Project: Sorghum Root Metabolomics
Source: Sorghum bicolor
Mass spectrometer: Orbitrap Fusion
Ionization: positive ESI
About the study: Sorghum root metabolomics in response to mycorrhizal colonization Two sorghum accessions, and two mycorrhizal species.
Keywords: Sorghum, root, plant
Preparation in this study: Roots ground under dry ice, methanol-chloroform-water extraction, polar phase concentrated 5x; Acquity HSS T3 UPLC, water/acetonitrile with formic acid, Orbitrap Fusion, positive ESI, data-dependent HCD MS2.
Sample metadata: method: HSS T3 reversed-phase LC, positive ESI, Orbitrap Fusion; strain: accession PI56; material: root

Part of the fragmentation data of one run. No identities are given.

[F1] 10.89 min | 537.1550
{"mz_array": [121.0286, 131.0495, 195.9211, 269.0802, 279.3343, 383.0905, 398.0540, 398.1139, 398.1583, 398.1747, 402.1089, 417.0959], "intensity_array": [24, 32, 25, 957, 28, 460, 32, 999, 24, 39, 34, 29]}

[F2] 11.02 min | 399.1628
{"mz_array": [82.0086, 147.0462, 269.0809, 319.0266, 347.1428, 355.1729], "intensity_array": [202, 156, 999, 414, 195, 399]}

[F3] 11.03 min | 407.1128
{"mz_array": [121.0276, 122.0601, 243.0654, 269.0805, 287.0586, 287.0909], "intensity_array": [189, 23, 33, 257, 33, 999]}

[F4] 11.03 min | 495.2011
{"mz_array": [121.0278, 157.8355, 233.0430, 247.1285, 309.0746, 323.8915, 403.0792, 435.1810, 463.0817, 495.2031], "intensity_array": [223, 53, 153, 50, 92, 45, 120, 92, 68, 999]}

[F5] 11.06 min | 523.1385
{"mz_array": [202.2260, 255.0648, 269.0800, 335.2242, 370.7537, 371.0869, 383.0900, 384.0992, 387.0876, 398.1138, 403.0792, 523.1379], "intensity_array": [31, 135, 433, 32, 39, 39, 165, 190, 36, 143, 163, 999]}

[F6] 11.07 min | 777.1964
{"mz_array": [255.0648, 312.8560, 371.0903, 383.0894, 463.1845, 485.2719, 523.1377, 535.1005, 539.2856, 627.1331, 641.1423, 651.1641, 773.6898, 777.1954], "intensity_array": [66, 17, 464, 24, 17, 18, 519, 24, 18, 36, 74, 106, 16, 999]}

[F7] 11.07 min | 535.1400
{"mz_array": [127.0386, 225.1636, 241.1945, 255.0642, 267.0644, 269.0803, 281.0803, 287.1613, 287.1984, 482.4484, 535.1346], "intensity_array": [36, 54, 35, 36, 427, 721, 999, 158, 59, 31, 40]}

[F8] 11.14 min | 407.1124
{"mz_array": [82.0882, 120.0859, 121.0278, 269.0804, 287.0911, 309.2267, 324.4019], "intensity_array": [42, 44, 260, 331, 999, 40, 46]}

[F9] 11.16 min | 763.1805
{"mz_array": [255.0645, 371.0911, 373.0716, 383.0922, 509.1220, 531.1089, 619.1504, 627.1261, 637.1492, 763.1806], "intensity_array": [55, 329, 36, 104, 313, 115, 20, 28, 842, 999]}

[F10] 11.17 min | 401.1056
{"mz_array": [246.8814, 257.0626, 269.0820, 281.0788, 315.0840, 329.0837, 330.1067, 383.8159, 401.1050], "intensity_array": [30, 388, 39, 52, 58, 999, 35, 35, 211]}

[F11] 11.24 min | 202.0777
{"mz_array": [105.0694, 108.0918, 125.0146, 143.0250, 194.1088, 202.0772], "intensity_array": [30, 32, 47, 999, 38, 46]}

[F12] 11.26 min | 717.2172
{"mz_array": [121.0277, 138.0118, 151.9357, 170.1836, 213.2295, 269.0804, 295.0960, 415.1168, 435.1389, 523.1415, 537.1505, 656.1921], "intensity_array": [314, 40, 55, 53, 46, 999, 723, 156, 115, 110, 148, 53]}

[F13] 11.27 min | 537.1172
{"mz_array": [121.1005, 269.0805, 289.1800, 345.0761, 383.0354, 383.0912, 398.1145, 398.1767, 402.1113, 417.0977], "intensity_array": [25, 999, 33, 22, 25, 487, 945, 29, 34, 57]}

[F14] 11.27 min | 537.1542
{"mz_array": [121.1004, 123.0800, 269.0804, 289.1792, 383.0909, 398.1142, 398.1762, 417.0963], "intensity_array": [33, 23, 983, 29, 509, 999, 25, 59]}

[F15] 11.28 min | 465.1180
{"mz_array": [121.0280, 255.0338, 255.0648, 295.0964, 306.0537, 321.0754, 335.1585, 430.3443], "intensity_array": [55, 37, 999, 690, 33, 240, 31, 31]}

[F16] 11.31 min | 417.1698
{"mz_array": [255.0644, 319.0960, 347.1266, 402.0712, 417.1696], "intensity_array": [159, 999, 124, 65, 496]}

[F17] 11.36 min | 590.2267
{"mz_array": [85.0278, 109.0276, 122.0263, 127.0384, 159.0283, 165.0911, 179.0503, 197.0627, 221.1537, 253.1257, 265.2157, 269.0840, 286.1108, 478.4896], "intensity_array": [34, 38, 76, 58, 35, 48, 23, 999, 22, 172, 30, 392, 436, 21]}

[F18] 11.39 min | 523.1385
{"mz_array": [88.0301, 112.8498, 152.0639, 255.0639, 269.0800, 328.7170, 383.0891, 384.0988, 387.0815, 388.0981, 398.1140, 401.3607, 403.0804, 523.1367], "intensity_array": [32, 38, 30, 39, 191, 38, 129, 42, 43, 47, 138, 34, 999, 394]}

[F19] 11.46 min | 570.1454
{"mz_array": [121.0278, 244.0004, 255.0646, 267.0642, 269.0810, 299.0913, 401.1013, 417.0945, 419.1109, 433.1281, 451.0988, 521.1227, 535.1360, 553.1446], "intensity_array": [558, 40, 58, 38, 89, 80, 114, 60, 140, 999, 51, 140, 78, 130]}

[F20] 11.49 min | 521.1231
{"mz_array": [101.9840, 165.0217, 191.8474, 269.0791, 386.0766, 401.1012, 428.3855, 506.1009, 521.1222], "intensity_array": [19, 20, 23, 32, 27, 457, 31, 25, 999]}

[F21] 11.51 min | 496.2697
{"mz_array": [255.0659, 267.0651, 447.2162, 464.2430], "intensity_array": [20, 110, 661, 999]}

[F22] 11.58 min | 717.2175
{"mz_array": [121.0277, 251.9297, 269.0480, 269.0804, 295.0961, 324.7514, 360.6522, 415.1179, 435.1438, 537.1556], "intensity_array": [498, 33, 38, 999, 617, 34, 32, 206, 89, 111]}

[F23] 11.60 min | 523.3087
{"mz_array": [189.1632, 203.1423, 207.1734, 255.0646, 269.0799, 275.1638, 371.0899, 383.0916, 384.0995, 385.1086, 387.0859, 387.1434, 398.1136, 425.3407], "intensity_array": [46, 166, 72, 62, 144, 26, 76, 75, 37, 37, 999, 28, 101, 263]}

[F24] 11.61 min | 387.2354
{"mz_array": [90.4471, 126.0093, 173.4967, 173.5155, 387.2351], "intensity_array": [39, 42, 121, 316, 999]}

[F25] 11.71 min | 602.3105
{"mz_array": [170.0994, 209.1531, 231.0432, 272.1185, 273.1268, 277.2164, 309.1920, 326.2141, 334.2173, 335.2024, 352.2302, 409.2520, 455.2575, 527.2704], "intensity_array": [358, 126, 97, 999, 222, 227, 60, 114, 59, 81, 398, 92, 911, 73]}

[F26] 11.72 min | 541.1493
{"mz_array": [121.0280, 255.0649, 269.0475, 269.0805, 281.0807, 295.0588, 295.0955, 383.0909, 384.0989, 401.1019, 403.0793, 405.0983, 421.0917, 523.1279], "intensity_array": [212, 638, 24, 480, 999, 44, 41, 447, 374, 105, 38, 40, 30, 123]}

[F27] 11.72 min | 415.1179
{"mz_array": [121.0278, 280.0737, 295.0584, 295.0962], "intensity_array": [86, 46, 63, 999]}

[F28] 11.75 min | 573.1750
{"mz_array": [100.8884, 121.0279, 177.0542, 269.0809, 297.0752, 317.1033, 419.1123], "intensity_array": [38, 744, 117, 255, 146, 44, 999]}

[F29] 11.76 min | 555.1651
{"mz_array": [121.0278, 255.0645, 268.0721, 269.0803, 281.0815, 283.0590, 295.0959, 299.0911, 373.0713, 387.0868, 388.0939, 415.1152, 419.1119, 555.1635], "intensity_array": [601, 445, 216, 999, 99, 88, 798, 946, 100, 146, 199, 149, 350, 491]}

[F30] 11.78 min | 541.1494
{"mz_array": [121.0275, 255.0644, 269.0802, 281.0802, 383.0911, 384.0989, 401.1018, 405.0970, 523.1380], "intensity_array": [80, 446, 464, 999, 420, 366, 91, 38, 126]}

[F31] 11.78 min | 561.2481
{"mz_array": [121.0282, 173.5037, 173.5228, 561.2485], "intensity_array": [53, 352, 110, 999]}

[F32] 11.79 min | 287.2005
{"mz_array": [190.1587, 216.1749, 218.1899], "intensity_array": [999, 36, 102]}

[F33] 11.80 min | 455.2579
{"mz_array": [113.9850, 116.0428, 160.0573, 161.9810, 215.0482, 216.0558, 224.1101, 242.1203, 294.2416, 334.2180, 344.1401, 352.2295, 455.2552], "intensity_array": [59, 51, 47, 48, 58, 69, 215, 999, 69, 48, 397, 138, 129]}

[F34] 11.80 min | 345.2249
{"mz_array": [94.5781, 103.8704, 134.7345, 173.5001, 173.5192, 237.7023, 326.3532, 345.2245], "intensity_array": [34, 34, 34, 135, 118, 39, 40, 999]}

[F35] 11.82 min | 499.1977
{"mz_array": [107.0784, 133.9254, 232.9281, 291.1389, 307.0444, 337.1439, 499.1979], "intensity_array": [44, 53, 50, 100, 112, 999, 280]}

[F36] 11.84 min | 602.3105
{"mz_array": [224.1098, 231.0431, 242.1205, 277.2159, 295.2262, 326.2146, 334.2195, 335.2035, 344.1396, 345.1464, 352.2299, 409.2520, 455.2566, 527.2777], "intensity_array": [85, 162, 744, 178, 90, 113, 80, 93, 933, 109, 462, 94, 999, 84]}

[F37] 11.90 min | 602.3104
{"mz_array": [231.0427, 242.1207, 277.2165, 294.2404, 309.1872, 326.2144, 334.2216, 335.2053, 344.1396, 352.2302, 409.2523, 437.2470, 455.2577, 527.2785], "intensity_array": [122, 418, 120, 76, 139, 191, 127, 73, 514, 482, 128, 83, 999, 78]}

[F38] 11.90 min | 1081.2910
{"mz_array": [121.0279, 255.0338, 255.0648, 255.0961, 269.0803, 281.0797, 295.0962, 375.0831, 383.0902, 398.1147, 415.1174, 421.1282, 523.1376], "intensity_array": [784, 26, 999, 21, 103, 27, 727, 22, 28, 61, 221, 172, 157]}

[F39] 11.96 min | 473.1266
{"mz_array": [195.0981, 257.0655, 290.8561, 329.0841, 351.1837, 376.9189, 401.1049, 436.1260, 473.1265], "intensity_array": [46, 45, 40, 484, 31, 32, 999, 36, 272]}

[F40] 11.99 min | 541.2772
{"mz_array": [121.0278, 155.0097, 255.0642, 269.0800, 275.1639, 281.0791, 295.0629, 295.0964, 299.2567, 321.0384, 339.0500, 361.0683, 375.0878, 403.0799], "intensity_array": [999, 439, 435, 145, 142, 101, 63, 256, 225, 102, 65, 106, 85, 122]}

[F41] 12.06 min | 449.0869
{"mz_array": [255.0648, 267.0648, 367.0930, 431.0757, 449.0873], "intensity_array": [686, 999, 30, 153, 195]}

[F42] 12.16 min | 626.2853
{"mz_array": [121.0285, 128.0643, 155.8511, 230.0545, 238.0833, 270.1250, 283.1450, 309.9215, 326.1874, 435.1368, 444.2498, 496.3032], "intensity_array": [37, 36, 46, 43, 999, 183, 88, 38, 710, 42, 326, 45]}

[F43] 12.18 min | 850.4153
{"mz_array": [109.0640, 162.0211, 173.1319, 179.0476, 233.0583, 269.1893, 293.2261, 308.0897, 309.2217, 311.1940, 311.2362, 339.2675, 465.3004, 775.3856], "intensity_array": [105, 221, 42, 316, 234, 29, 40, 27, 44, 33, 999, 51, 69, 46]}

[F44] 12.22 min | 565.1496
{"mz_array": [116.0212, 121.0286, 139.1534, 243.2106, 325.1065, 445.1305, 519.5938, 542.9425], "intensity_array": [63, 60, 56, 132, 999, 92, 58, 56]}

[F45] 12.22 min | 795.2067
{"mz_array": [121.0279, 255.0646, 269.0799, 281.0789, 295.0960, 309.3601, 383.0903, 384.0974, 407.1053, 509.1234, 533.1208], "intensity_array": [152, 999, 117, 75, 404, 58, 352, 160, 61, 329, 72]}

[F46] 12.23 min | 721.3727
{"mz_array": [162.0213, 164.9264, 179.0480, 202.7579, 290.0257, 311.2364, 465.3007], "intensity_array": [274, 54, 340, 56, 57, 999, 69]}

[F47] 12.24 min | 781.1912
{"mz_array": [121.0279, 255.0647, 281.0804, 281.1085, 383.0917, 384.1002, 401.1028, 509.1220, 574.4427, 587.1339], "intensity_array": [87, 495, 999, 20, 257, 40, 141, 80, 27, 34]}

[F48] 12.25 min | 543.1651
{"mz_array": [255.0648, 281.0806, 407.1119, 417.1330], "intensity_array": [999, 883, 54, 236]}

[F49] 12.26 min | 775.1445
{"mz_array": [114.8391, 122.0023, 371.0910, 401.0632, 494.4149, 543.1199, 644.0400, 654.1138, 655.1218, 746.7942, 757.1317, 760.8078, 775.1418], "intensity_array": [23, 24, 45, 29, 25, 29, 22, 170, 999, 26, 113, 41, 110]}

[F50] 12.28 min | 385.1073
{"mz_array": [119.9391, 121.0280, 182.7956, 215.8126, 270.0326, 370.0833, 385.1068], "intensity_array": [37, 75, 32, 38, 41, 408, 999]}

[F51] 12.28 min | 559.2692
{"mz_array": [121.0276, 269.0803, 293.0800, 319.0956, 345.1127, 347.0894, 357.1115, 371.1240, 385.1401, 386.1513, 387.1582, 464.1833, 477.1940, 559.2678], "intensity_array": [35, 43, 59, 187, 51, 37, 52, 32, 44, 42, 73, 50, 52, 999]}

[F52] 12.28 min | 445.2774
{"mz_array": [109.1479, 110.0063, 134.0385, 246.7907, 296.7018, 374.9434, 433.4480, 445.2762], "intensity_array": [30, 24, 29, 29, 27, 36, 29, 999]}

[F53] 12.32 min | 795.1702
{"mz_array": [91.0379, 121.0278, 128.9319, 255.0645, 269.0800, 281.0803, 295.0954, 378.1658, 383.0910, 384.0999, 401.1030, 521.1207, 535.1335], "intensity_array": [41, 84, 47, 999, 48, 878, 103, 54, 184, 70, 97, 81, 63]}

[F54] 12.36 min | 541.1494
{"mz_array": [115.0306, 121.0276, 161.1112, 215.7855, 233.0794, 255.0650, 269.0804, 281.0457, 281.0804, 285.0714, 352.2251, 384.1002, 401.1018, 421.1270], "intensity_array": [32, 934, 31, 32, 33, 97, 999, 62, 739, 39, 32, 42, 74, 71]}

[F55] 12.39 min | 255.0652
{"mz_array": [120.0876, 173.5007, 173.5191, 186.4274, 213.0553, 255.0647], "intensity_array": [26, 137, 102, 29, 28, 999]}

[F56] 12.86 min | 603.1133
{"mz_array": [153.0177, 178.9406, 240.1472, 263.0211, 301.0340, 302.0415, 397.8128], "intensity_array": [999, 50, 62, 47, 112, 58, 50]}

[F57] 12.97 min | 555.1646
{"mz_array": [121.0278, 269.0804, 295.0961, 415.1177, 435.1454, 537.1539], "intensity_array": [481, 999, 826, 75, 26, 41]}

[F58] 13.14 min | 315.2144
{"mz_array": [180.8479, 187.0747, 189.0478, 240.2670, 315.2139], "intensity_array": [43, 119, 44, 47, 999]}

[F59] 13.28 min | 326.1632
{"mz_array": [119.0488, 153.9899, 163.1824, 179.0694, 181.0856, 209.0806, 269.0804, 309.1115], "intensity_array": [94, 39, 39, 55, 223, 196, 999, 558]}

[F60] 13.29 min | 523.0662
{"mz_array": [121.0271, 192.1231, 255.0642, 269.0793, 347.0522, 374.0395, 375.0447, 383.0889, 384.0974, 398.1104, 456.9540, 494.7237, 505.0916, 523.0640], "intensity_array": [49, 29, 63, 144, 48, 62, 44, 139, 67, 62, 27, 29, 47, 999]}

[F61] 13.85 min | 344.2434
{"mz_array": [99.0803, 121.9276, 133.1014, 179.1065, 193.1228, 263.2008, 291.1956], "intensity_array": [34, 29, 41, 999, 45, 97, 124]}

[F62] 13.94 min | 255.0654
{"mz_array": [145.7037, 173.5014, 173.5205, 255.0648], "intensity_array": [37, 303, 155, 999]}

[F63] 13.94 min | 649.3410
{"mz_array": [174.8234, 230.8259, 487.2877, 649.3401], "intensity_array": [38, 36, 489, 999]}

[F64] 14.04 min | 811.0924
{"mz_array": [99.0914, 150.9965, 203.8598, 233.9270, 262.2518, 357.9259, 397.0624, 441.0512], "intensity_array": [63, 43, 38, 48, 43, 46, 999, 300]}

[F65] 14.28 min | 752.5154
{"mz_array": [294.1888, 302.1851, 303.1891, 376.2589, 377.2622, 378.2648, 379.2675], "intensity_array": [24, 28, 35, 421, 974, 999, 442]}

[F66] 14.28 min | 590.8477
{"mz_array": [209.1276, 292.2009, 293.1854, 302.1859, 358.2464, 376.2588, 377.2618, 403.2201, 403.7220, 432.1785, 433.1811, 450.1890], "intensity_array": [25, 27, 45, 76, 21, 853, 111, 32, 44, 999, 143, 132]}

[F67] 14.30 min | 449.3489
{"mz_array": [80.0338, 204.9699, 302.1856, 376.2593], "intensity_array": [56, 46, 59, 999]}

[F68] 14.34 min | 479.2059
{"mz_array": [134.6707, 173.5075, 245.3526, 272.6765, 368.0690, 374.5894, 435.1798, 479.2057], "intensity_array": [46, 615, 46, 62, 50, 58, 999, 453]}

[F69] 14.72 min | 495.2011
{"mz_array": [112.0592, 135.0351, 150.9724, 159.0194, 308.0686, 309.0754, 435.1795, 495.2004], "intensity_array": [37, 40, 35, 39, 50, 233, 136, 999]}

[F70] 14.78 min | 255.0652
{"mz_array": [95.0855, 235.0365, 255.0661], "intensity_array": [46, 50, 999]}

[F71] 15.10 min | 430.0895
{"mz_array": [167.0550, 311.2937, 343.8460, 360.0263], "intensity_array": [37, 999, 33, 50]}

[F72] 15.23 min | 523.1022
{"mz_array": [121.0278, 132.9115, 403.0820, 505.0935, 507.1125], "intensity_array": [999, 42, 78, 107, 53]}

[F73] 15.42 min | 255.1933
{"mz_array": [83.0852, 93.0696, 94.0921, 95.0850, 107.0847, 124.9514, 128.0564, 135.1165, 145.1167], "intensity_array": [671, 659, 516, 890, 999, 510, 534, 806, 589]}

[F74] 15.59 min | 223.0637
{"mz_array": [80.7428, 82.2504, 173.4958, 173.5140, 192.0376, 209.0129, 216.0830], "intensity_array": [86, 108, 182, 999, 112, 130, 97]}

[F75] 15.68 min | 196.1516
{"mz_array": [80.9998, 81.0694, 89.0412, 91.0568, 93.0360, 95.0154, 96.9946, 105.0722, 107.0517, 114.1020, 117.0727], "intensity_array": [188, 145, 28, 999, 89, 117, 77, 42, 88, 21, 32]}

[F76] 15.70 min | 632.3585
{"mz_array": [107.0482, 135.0798, 173.0959, 237.1478, 281.3099, 325.1780, 419.2220], "intensity_array": [38, 999, 34, 211, 25, 114, 130]}

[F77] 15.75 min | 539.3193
{"mz_array": [156.8604, 209.0176, 235.7655, 236.2213, 266.2722, 539.3190], "intensity_array": [46, 54, 49, 47, 49, 999]}

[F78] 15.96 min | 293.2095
{"mz_array": [161.0955, 165.0540, 175.1111, 179.1061, 203.1062, 221.1166], "intensity_array": [999, 500, 278, 439, 285, 592]}

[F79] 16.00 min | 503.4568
{"mz_array": [123.1161, 230.8266, 299.0620, 364.3208, 430.3675, 503.4585], "intensity_array": [395, 44, 86, 331, 999, 223]}

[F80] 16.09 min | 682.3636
{"mz_array": [98.0339, 297.2784, 311.2944, 337.0237, 393.0859, 428.1011, 436.7522, 469.1195, 525.1797, 581.2429, 625.6860, 637.2979], "intensity_array": [52, 69, 91, 290, 340, 50, 61, 90, 752, 999, 54, 84]}

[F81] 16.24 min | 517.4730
{"mz_array": [81.0694, 123.1160, 182.1168, 196.1309, 378.3358, 444.3829, 517.4722], "intensity_array": [34, 561, 22, 20, 204, 999, 383]}

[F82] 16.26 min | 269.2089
{"mz_array": [101.9826, 226.0619, 241.0488, 254.0566], "intensity_array": [202, 995, 184, 999]}

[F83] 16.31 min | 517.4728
{"mz_array": [81.0695, 103.9548, 123.1161, 150.0313, 166.1975, 214.1984, 312.2488, 378.3351, 444.3833, 517.4714], "intensity_array": [47, 36, 443, 33, 35, 34, 37, 168, 999, 336]}

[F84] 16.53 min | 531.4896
{"mz_array": [81.0694, 123.1163, 147.0677, 392.3521, 424.7617, 458.3993, 531.4868], "intensity_array": [41, 320, 35, 348, 43, 999, 327]}

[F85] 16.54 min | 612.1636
{"mz_array": [178.0221, 206.9783, 223.0628, 225.0422, 281.0509, 285.0098, 299.0609, 299.0923, 355.0700, 566.0210], "intensity_array": [38, 37, 222, 209, 106, 138, 999, 29, 375, 42]}

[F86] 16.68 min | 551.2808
{"mz_array": [118.8501, 159.0019, 160.9815, 211.0575, 221.0027, 233.8040, 251.0511, 251.2739, 297.6924, 301.2112, 491.2564, 533.2701, 551.2802], "intensity_array": [43, 45, 216, 55, 44, 37, 42, 40, 41, 245, 114, 236, 999]}

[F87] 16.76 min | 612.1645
{"mz_array": [223.0629, 225.0427, 255.2339, 281.0508, 283.0271, 285.0090, 299.0613, 355.0696, 379.0513, 564.7237], "intensity_array": [227, 206, 40, 114, 50, 163, 999, 392, 49, 50]}

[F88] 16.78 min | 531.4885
{"mz_array": [123.1163, 151.9908, 337.9869, 389.1434, 392.3519, 458.3990, 531.4875], "intensity_array": [339, 38, 42, 43, 326, 999, 461]}

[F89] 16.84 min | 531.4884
{"mz_array": [98.0245, 123.1161, 392.3517, 398.0572, 430.4056, 446.3966, 458.3990, 458.4731, 497.8660, 531.4872], "intensity_array": [23, 295, 268, 28, 31, 32, 999, 35, 28, 371]}

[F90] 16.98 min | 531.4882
{"mz_array": [123.1163, 392.3514, 458.3990, 531.4880], "intensity_array": [264, 195, 999, 427]}

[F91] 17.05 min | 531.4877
{"mz_array": [123.1161, 392.3514, 429.8669, 456.7468, 458.3988, 531.4870], "intensity_array": [361, 203, 59, 65, 999, 387]}
